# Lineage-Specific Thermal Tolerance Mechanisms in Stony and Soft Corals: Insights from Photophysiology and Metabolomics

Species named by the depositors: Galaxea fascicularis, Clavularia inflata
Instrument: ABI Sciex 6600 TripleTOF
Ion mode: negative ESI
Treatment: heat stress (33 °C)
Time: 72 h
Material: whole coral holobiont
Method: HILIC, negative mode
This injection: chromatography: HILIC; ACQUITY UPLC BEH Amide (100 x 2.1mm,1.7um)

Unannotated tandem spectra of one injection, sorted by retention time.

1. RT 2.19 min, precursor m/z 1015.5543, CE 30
273.185:47 301.219:105 379.120:60 397.134:288 415.143:61 653.309:85 681.347:99 681.371:62 699.363:999 955.533:296

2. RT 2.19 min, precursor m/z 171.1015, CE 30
109.031:999

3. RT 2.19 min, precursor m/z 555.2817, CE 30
225.008:10 555.284:999

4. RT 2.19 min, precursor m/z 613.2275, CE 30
526.199:8 537.215:68 540.202:6 555.281:101 581.203:47 613.229:999

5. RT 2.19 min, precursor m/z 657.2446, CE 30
513.246:17 577.246:999 621.271:18 657.239:10

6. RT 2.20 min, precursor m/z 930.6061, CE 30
327.232:199 546.342:18 750.540:28 780.560:22 780.596:73 811.509:45 811.537:19 856.576:999 871.535:20 930.611:171

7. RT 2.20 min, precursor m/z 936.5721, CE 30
327.229:30 856.575:17 862.539:999 877.503:12 936.580:102

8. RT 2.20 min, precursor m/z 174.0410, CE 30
56.015:94 57.034:32 59.015:96 61.988:181 81.955:133 87.013:68 114.938:999 116.056:23 128.051:47 137.933:147

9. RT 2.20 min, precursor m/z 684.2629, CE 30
61.989:30 577.245:999 621.270:33 684.267:15

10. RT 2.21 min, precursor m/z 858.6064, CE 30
61.989:46 327.236:203 737.539:75 738.545:59 739.528:46 781.594:56 784.579:999 796.626:69 808.623:75 858.613:499

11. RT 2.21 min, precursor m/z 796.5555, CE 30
736.526:5 737.524:11 769.549:155 794.019:10 796.562:999

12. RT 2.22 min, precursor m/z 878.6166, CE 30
327.229:30 757.499:13 776.556:100 804.522:40 804.594:999 819.562:15 878.616:68

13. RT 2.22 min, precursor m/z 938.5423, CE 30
749.551:56 791.454:70 817.508:90 818.493:47 861.526:48 862.545:220 863.553:70 864.548:999 864.632:51 876.543:77

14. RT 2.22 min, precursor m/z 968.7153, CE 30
201.021:27 409.309:121 699.374:26 722.517:38 849.622:58 894.584:24 894.678:999 894.764:48 908.577:54 968.702:422

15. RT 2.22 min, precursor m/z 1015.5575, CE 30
301.214:185 379.124:107 397.132:226 415.146:140 653.319:158 699.358:999 750.561:94 894.685:401 955.526:96 955.548:191

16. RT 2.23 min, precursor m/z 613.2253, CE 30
522.191:13 537.215:110 540.188:13 581.204:56 611.283:6 613.228:999

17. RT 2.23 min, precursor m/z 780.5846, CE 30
303.230:58 304.241:5 331.264:30 778.549:6 778.582:22 780.591:999

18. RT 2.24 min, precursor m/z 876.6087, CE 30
327.228:43 778.557:621 778.585:993 802.576:999 802.611:51 802.641:51 852.592:96 852.619:52 852.649:114 876.607:168

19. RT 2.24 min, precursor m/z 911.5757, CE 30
379.120:38 436.280:35 722.512:999 748.548:77 750.524:31 818.563:24 837.524:292 837.615:199 837.676:32 911.564:152

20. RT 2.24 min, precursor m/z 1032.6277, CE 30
303.230:18 721.484:11 722.512:999 722.594:17 1032.634:63

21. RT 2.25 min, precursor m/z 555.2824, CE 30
225.007:10 555.285:999

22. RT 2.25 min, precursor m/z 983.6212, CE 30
218.075:21 275.199:31 720.491:17 749.539:34 750.542:999 751.539:79 794.573:23 983.635:19

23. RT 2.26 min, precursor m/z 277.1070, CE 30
59.014:347 122.026:999

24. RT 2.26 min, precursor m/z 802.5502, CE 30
279.232:13 303.227:42 466.325:17 728.538:128 728.582:37 750.531:32 750.561:21 752.562:999 752.628:20 802.549:87

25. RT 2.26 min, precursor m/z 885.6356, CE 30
722.503:214 722.544:357 724.523:179 764.554:330 808.610:999 808.647:472 811.505:283 811.587:302 811.609:208 811.642:321

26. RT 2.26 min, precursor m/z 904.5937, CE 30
327.235:283 724.530:118 785.471:123 785.504:102 822.591:481 830.538:335 830.564:999 830.619:105 896.647:109 904.595:329

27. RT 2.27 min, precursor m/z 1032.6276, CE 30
265.147:13 303.226:13 720.214:19 722.509:999 1032.633:40

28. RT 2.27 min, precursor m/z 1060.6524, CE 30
303.222:11 722.511:100 748.200:13 748.523:18 749.531:13 750.543:999

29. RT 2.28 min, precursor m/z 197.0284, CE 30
42.000:778 59.014:999 59.019:307 111.014:843 119.017:437 139.002:472

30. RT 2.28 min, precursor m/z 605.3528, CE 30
293.250:16 306.249:25 421.266:30 436.228:40 464.297:52 490.327:999 518.308:11 518.327:49 542.328:45 578.344:952

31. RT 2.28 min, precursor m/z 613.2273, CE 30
522.191:6 537.212:119 581.202:34 581.230:9 613.228:999

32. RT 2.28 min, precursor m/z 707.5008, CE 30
303.232:137 403.257:125 423.291:19 613.219:11 707.491:999

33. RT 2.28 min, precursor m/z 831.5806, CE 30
61.989:96 710.528:142 711.508:99 756.585:138 757.572:347 757.598:201 769.590:125 779.582:99 781.597:999 831.584:495

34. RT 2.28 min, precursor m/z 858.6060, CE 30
255.233:31 327.231:166 474.340:23 737.540:18 739.510:50 778.577:122 784.578:999 796.602:31 808.626:15 858.612:256

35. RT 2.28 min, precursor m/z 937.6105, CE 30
141.013:104 169.092:12 275.203:31 722.509:187 723.513:100 748.532:999 748.576:76 822.576:239 822.614:239 863.523:136

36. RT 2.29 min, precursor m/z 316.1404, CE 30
101.026:999

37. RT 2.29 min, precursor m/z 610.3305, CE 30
152.990:31 393.246:125 494.281:337 494.356:84 534.173:58 536.354:59 610.333:999

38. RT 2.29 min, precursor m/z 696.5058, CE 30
136.018:16 247.134:11 277.212:53 303.229:28 637.378:35 669.494:558 669.523:36 696.507:999

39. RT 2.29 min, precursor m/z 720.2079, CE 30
257.226:87 301.217:999 418.269:24 436.281:162

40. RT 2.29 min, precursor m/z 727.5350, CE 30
301.218:175 303.240:60 305.236:106 306.260:20 307.253:45 436.263:84 436.297:36 720.502:999 727.531:729

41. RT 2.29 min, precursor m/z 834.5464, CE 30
301.221:81 303.242:108 327.233:70 722.512:999 752.545:128 760.544:85 782.617:195 784.538:87 784.576:293 834.536:101

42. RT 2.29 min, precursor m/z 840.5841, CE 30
303.232:33 751.555:11 764.107:14 765.548:11 766.545:999 780.574:49 780.597:29 790.516:20 790.553:13 840.582:55

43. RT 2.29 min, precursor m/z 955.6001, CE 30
188.056:39 397.127:27 699.325:57 722.507:999 722.601:22 750.533:44 750.562:22 794.546:76 794.588:174 868.620:32

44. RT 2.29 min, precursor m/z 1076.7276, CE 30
189.062:46 291.097:87 309.120:59 722.509:999 724.538:23

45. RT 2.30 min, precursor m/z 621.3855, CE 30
423.289:37 544.341:46 547.343:10 562.353:56 577.249:14 594.381:999 621.392:763

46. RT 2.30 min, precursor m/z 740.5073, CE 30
277.215:60 301.217:181 303.240:42 377.242:62 419.266:41 436.270:34 627.198:30 642.427:41 697.497:32 720.500:999

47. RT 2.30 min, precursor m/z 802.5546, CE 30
279.225:19 301.214:12 303.231:45 681.489:14 728.558:494 750.545:82 750.597:11 752.561:999 752.626:17 802.556:102

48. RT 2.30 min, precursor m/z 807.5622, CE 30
722.496:862 725.560:187 728.564:375 733.584:188 750.546:974 752.557:999 755.568:143 755.588:143 757.601:191 802.561:221

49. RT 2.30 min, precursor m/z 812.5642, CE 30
275.202:51 303.236:27 738.509:999 751.552:31 752.559:791 753.456:21 753.519:33 780.534:22 785.540:35 812.558:617

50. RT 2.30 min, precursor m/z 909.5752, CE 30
141.014:327 397.115:118 633.368:109 720.495:999 721.495:145 722.532:174 753.574:148 835.501:156 844.612:125 909.571:130

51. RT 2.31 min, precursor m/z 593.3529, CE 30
395.255:49 494.368:15 516.304:59 534.307:29 534.338:11 566.344:999 593.359:463

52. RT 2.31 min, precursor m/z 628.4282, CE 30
207.100:12 267.264:82 403.260:312 409.301:17 436.286:35 554.305:79 554.333:79 566.349:90 628.435:999

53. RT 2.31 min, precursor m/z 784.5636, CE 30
255.230:142 283.247:64 327.233:448 474.346:55 614.231:71 710.476:118 722.514:68 724.517:85 757.547:70 784.556:999

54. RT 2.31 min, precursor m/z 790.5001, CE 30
253.218:33 281.249:53 327.235:53 587.504:39 716.532:999 716.585:59 730.566:66 738.516:47 740.513:57 756.531:71

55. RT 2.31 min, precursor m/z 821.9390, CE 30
419.263:955 716.516:999 748.500:255 748.557:766

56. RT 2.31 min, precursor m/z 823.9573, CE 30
301.221:26 748.146:14 749.528:17 750.546:999

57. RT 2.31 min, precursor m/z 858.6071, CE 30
255.232:26 327.233:205 474.338:12 739.493:19 739.518:43 766.544:15 784.576:999 796.610:14 840.592:11 858.610:190

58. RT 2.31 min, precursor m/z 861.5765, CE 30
61.988:125 739.522:109 740.526:375 742.515:96 784.568:323 784.614:169 787.542:141 787.589:999 799.600:142 858.606:316

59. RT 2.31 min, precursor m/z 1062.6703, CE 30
722.487:62 724.539:23 751.542:239 752.560:999 752.598:48 752.617:16 787.575:33 787.595:16

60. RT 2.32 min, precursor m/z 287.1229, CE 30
59.017:410 99.024:531 130.085:761 140.064:790 223.130:598 224.033:999 225.255:601 225.276:601 226.081:602 227.237:604

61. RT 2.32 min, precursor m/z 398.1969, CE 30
43.019:678 61.987:698 123.082:491 137.095:346 183.100:999 189.126:406 207.138:638 246.039:232

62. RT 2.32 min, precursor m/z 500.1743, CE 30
188.082:16 250.081:999 303.225:296 307.267:40 307.283:60

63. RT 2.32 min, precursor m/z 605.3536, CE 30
61.987:15 308.179:20 480.258:40 490.332:683 506.324:73 518.324:97 560.323:33 578.347:999 578.415:25 605.347:85

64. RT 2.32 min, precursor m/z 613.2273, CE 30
522.177:6 537.210:137 540.204:9 541.207:9 581.202:56 613.231:999

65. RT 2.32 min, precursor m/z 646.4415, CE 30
199.132:335 199.145:229 464.316:135 466.329:108 587.311:151 613.225:124 613.253:46 629.225:251 644.374:63 646.433:999

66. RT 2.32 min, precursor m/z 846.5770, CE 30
725.514:63 726.521:134 768.533:95 768.592:42 769.558:126 771.574:138 772.580:999 784.584:62 785.564:69 812.579:82

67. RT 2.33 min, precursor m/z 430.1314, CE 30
59.013:32 61.990:131 65.999:326 89.027:274 97.029:314 101.025:83 112.041:999 119.034:257

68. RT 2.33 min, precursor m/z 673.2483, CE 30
397.130:22 531.160:24 537.209:15 611.259:12 613.226:999

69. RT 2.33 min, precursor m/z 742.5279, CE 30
255.228:76 279.233:124 279.310:10 305.236:52 613.221:29 618.355:15 668.465:61 673.504:77 742.530:999

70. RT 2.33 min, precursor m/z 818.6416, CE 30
255.230:13 281.245:46 697.483:12 698.486:16 743.540:13 744.557:999 756.548:18 758.551:10 768.553:19

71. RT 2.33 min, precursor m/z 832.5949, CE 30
301.215:95 711.531:46 712.538:39 713.497:46 755.580:24 757.574:17 758.579:999 770.596:43 780.581:34 782.599:21

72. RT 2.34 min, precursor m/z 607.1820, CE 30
492.335:82 492.356:40 503.172:20 508.338:20 531.172:999 547.148:21 563.191:46 580.353:72 580.370:208 607.176:29

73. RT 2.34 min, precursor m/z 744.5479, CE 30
255.231:70 281.242:142 293.166:100 297.160:60 325.199:168 325.212:121 436.279:61 680.960:15 744.550:999

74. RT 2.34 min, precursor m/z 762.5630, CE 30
559.465:92 559.488:92 575.464:93 613.227:265 688.414:166 688.503:242 688.534:999 744.472:133 744.587:106 762.556:268

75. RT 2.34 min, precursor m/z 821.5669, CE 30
674.477:349 700.517:400 740.484:183 740.518:999 744.547:275 747.549:229 747.581:596 771.565:280 814.583:319 821.556:449

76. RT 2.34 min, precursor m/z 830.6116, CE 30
307.263:12 683.504:13 709.512:32 710.520:21 753.568:17 756.592:999 768.563:13 768.593:27 780.595:39 830.610:157

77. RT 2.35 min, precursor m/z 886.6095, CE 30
141.020:204 716.504:230 739.484:187 770.569:836 812.567:638 812.602:441 812.640:368 844.603:550 854.562:151 886.610:999

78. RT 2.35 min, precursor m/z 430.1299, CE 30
61.988:52 66.000:357 89.026:145 97.033:65 112.042:999 119.033:144 125.026:234 340.197:162

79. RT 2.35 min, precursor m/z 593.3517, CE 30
395.255:29 480.303:10 516.306:49 534.320:58 566.345:999 593.357:561

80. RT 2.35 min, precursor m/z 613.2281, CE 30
526.196:5 537.213:135 540.197:7 566.346:7 581.205:56 613.231:999

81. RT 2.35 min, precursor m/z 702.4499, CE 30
218.104:88 253.214:235 365.318:189 409.307:934 537.214:82 583.369:102 613.232:384 614.225:201 614.301:52 628.415:999

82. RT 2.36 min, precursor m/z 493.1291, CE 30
61.989:999 135.085:29 154.048:63 158.083:127 282.264:42

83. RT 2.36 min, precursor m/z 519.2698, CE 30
61.987:136 152.997:86 154.002:57 291.225:354 519.272:999

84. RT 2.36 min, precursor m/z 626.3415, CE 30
283.231:68 283.261:170 327.215:171 327.240:317 401.234:284 552.306:999 552.340:95 599.285:33

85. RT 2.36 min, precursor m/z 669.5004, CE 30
532.159:120 533.156:487 533.177:845 534.179:57 550.170:128 557.240:64 565.204:649 609.164:148 609.190:176 669.494:999

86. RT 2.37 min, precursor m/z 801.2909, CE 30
277.217:38 613.229:218 680.461:25 726.551:88 727.549:999 739.549:19 740.516:27 744.521:28 751.561:31 774.535:22

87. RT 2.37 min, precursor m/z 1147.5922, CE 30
727.542:9 1147.594:999

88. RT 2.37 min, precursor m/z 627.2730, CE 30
327.234:999 328.245:286 550.192:278 553.280:278 553.308:557 565.205:938

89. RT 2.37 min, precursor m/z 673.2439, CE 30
275.194:12 397.130:54 415.141:18 537.189:11 537.215:23 569.216:12 569.243:12 581.211:18 613.228:999 673.253:40

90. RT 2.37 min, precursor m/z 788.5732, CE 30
279.227:39 585.476:40 585.496:76 702.544:185 713.487:44 714.509:999 728.539:54 728.553:40 738.499:185 788.582:70

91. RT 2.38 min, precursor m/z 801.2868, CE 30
613.229:239 680.496:57 726.547:142 727.536:999 740.503:40 741.235:45 741.252:50 744.549:40 751.535:80 774.545:30

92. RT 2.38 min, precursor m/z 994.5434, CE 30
61.988:77 277.212:30 379.132:21 656.326:41 658.348:55 674.322:23 934.535:46 934.564:90 958.556:33 994.541:999

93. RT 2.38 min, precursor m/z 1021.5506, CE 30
61.988:489 254.075:35 379.125:38 633.319:28 633.351:73 657.357:32 826.588:48 933.557:42 961.580:382 1021.553:999

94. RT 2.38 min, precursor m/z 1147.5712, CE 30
1129.581:999

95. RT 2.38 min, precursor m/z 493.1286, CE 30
59.014:10 61.989:999 119.031:14 154.048:16 158.083:17 235.080:10 282.248:11 430.253:20

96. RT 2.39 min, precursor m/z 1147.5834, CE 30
1147.592:999 1147.690:7

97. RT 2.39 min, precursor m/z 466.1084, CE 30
78.958:168 97.030:372 112.038:999 119.033:618 125.020:211 138.051:222 179.057:631 274.089:937 405.258:950 405.282:570

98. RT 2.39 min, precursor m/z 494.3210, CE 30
61.989:76 210.025:17 249.119:9 283.266:51 405.274:70 423.287:68 423.296:18 437.278:12 492.742:13 494.321:999

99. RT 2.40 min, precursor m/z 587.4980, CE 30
253.083:72 255.231:617 283.260:999 303.232:634 321.246:82 331.262:280 349.279:223 462.122:122 542.325:53 587.494:565

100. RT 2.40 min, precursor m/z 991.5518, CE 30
275.197:271 301.216:44 379.123:79 397.134:213 629.329:52 655.329:724 673.340:252 681.350:42 699.355:54 931.541:999

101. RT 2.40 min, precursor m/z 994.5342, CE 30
61.989:92 275.200:14 302.223:12 397.132:21 657.356:27 658.345:14 931.535:42 934.528:20 934.567:50 994.543:999

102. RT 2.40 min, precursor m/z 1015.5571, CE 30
273.178:57 301.215:99 397.134:181 415.144:54 653.321:55 671.320:74 681.363:101 699.355:999 955.531:282 994.522:61

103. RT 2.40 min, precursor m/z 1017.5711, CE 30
275.199:116 301.215:172 379.122:71 397.133:107 655.332:263 673.346:110 681.346:395 699.357:237 957.560:999 957.611:22

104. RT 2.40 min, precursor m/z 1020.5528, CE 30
61.988:535 301.222:55 658.351:107 674.347:52 682.324:56 699.361:59 700.357:77 957.573:80 960.563:346 1020.558:999

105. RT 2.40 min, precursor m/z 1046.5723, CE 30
61.987:132 87.007:78 328.237:51 684.356:73 700.344:74 986.573:186 986.627:44 1020.525:67 1020.556:156 1046.565:999

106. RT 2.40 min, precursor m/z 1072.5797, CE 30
61.989:278 87.004:60 294.726:165 1046.594:416 1072.567:999

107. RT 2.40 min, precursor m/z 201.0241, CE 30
59.015:999

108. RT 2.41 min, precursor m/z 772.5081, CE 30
293.179:10 325.198:81 464.311:12 744.480:17 772.514:999

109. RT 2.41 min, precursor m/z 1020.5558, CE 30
61.988:608 657.338:102 658.348:45 675.347:38 676.347:31 681.351:63 699.348:31 702.358:43 960.564:329 1020.550:999

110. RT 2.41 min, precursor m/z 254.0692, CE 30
59.015:845 61.990:251 96.960:772 138.008:27 138.981:27 180.033:999

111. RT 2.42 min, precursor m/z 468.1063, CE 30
61.991:471 112.039:633 113.025:424 182.040:807 256.233:319 279.069:999

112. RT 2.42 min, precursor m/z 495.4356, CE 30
61.989:33 152.991:39 211.167:252 229.185:143 283.265:999 284.262:18 477.239:92 495.429:561

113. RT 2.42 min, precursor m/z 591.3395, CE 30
152.999:45 393.242:182 476.324:100 478.292:999 480.322:80 514.289:229 532.294:476 532.315:127 559.312:347 564.360:65

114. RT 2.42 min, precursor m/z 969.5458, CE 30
287.201:345 301.215:464 379.129:260 397.135:405 651.357:382 667.335:415 681.336:363 774.527:357 909.538:999 909.581:564

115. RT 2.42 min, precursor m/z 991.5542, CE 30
275.200:248 379.128:110 397.131:146 629.324:25 655.334:596 673.343:337 675.357:24 681.346:68 699.355:28 931.548:999

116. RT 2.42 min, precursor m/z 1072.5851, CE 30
61.990:212 87.007:13 114.016:58 301.216:118 397.133:108 1009.586:129 1012.589:798 1072.581:999

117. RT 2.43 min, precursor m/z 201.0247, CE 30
59.014:999 61.988:21 113.043:20

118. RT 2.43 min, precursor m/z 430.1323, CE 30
59.014:85 61.989:58 65.998:155 89.024:122 97.029:382 101.024:87 112.040:999 113.027:56 119.037:55 125.025:281
